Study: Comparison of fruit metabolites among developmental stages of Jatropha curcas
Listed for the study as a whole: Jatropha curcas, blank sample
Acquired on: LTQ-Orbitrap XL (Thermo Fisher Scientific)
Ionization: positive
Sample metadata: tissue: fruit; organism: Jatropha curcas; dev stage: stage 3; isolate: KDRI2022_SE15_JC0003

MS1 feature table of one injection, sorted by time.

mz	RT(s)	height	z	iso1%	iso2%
255.232	266	1.3e5	-	-	-
541.615	266	7.8e4	-	-	-
835.410	266	3.8e4	-	-	-
328.321	270	8.2e4	-	-	-
119.107	270	7.1e4	-	-	-
819.916	270	3.8e4	-	-	-
131.052	275	8.9e4	-	-	-
300.290	275	7.1e4	-	-	-
195.621	277	1.3e5	-	-	-
235.175	277	5.6e4	-	-	-
562.337	281	4.0e5	2	77	-
411.454	281	3.4e5	2	34	-
411.204	281	3.3e5	2	58	-
152.033	282	2.4e5	-	-	-
161.030	282	8.6e4	-	-	-
255.939	282	8.0e4	-	-	-
217.989	282	5.6e4	-	-	-
235.186	282	5.3e4	-	-	-
585.930	282	4.8e4	3	118	-
170.061	282	3.7e4	-	-	-
151.029	284	1.7e5	-	-	-
570.594	284	9.8e4	3	70	-
239.017	284	5.1e4	-	-	-
123.040	285	1.5e5	-	-	-
111.008	285	1.1e5	-	-	-
189.079	285	1.1e5	-	-	-
280.980	287	1.3e5	-	-	-
367.466	287	1.2e5	-	-	-
346.975	287	9.7e4	-	-	-
380.963	287	8.7e4	-	-	-
126.040	287	6.5e4	-	-	-
288.957	287	5.6e4	-	-	-
139.528	288	3.6e5	-	-	-
269.949	288	3.0e5	-	-	-
410.924	288	2.6e5	-	-	-
227.985	288	2.3e5	-	-	-
411.925	288	1.6e5	-	-	-
400.940	288	1.5e5	-	-	-
287.045	288	1.3e5	-	-	-
146.030	288	1.2e5	-	-	-
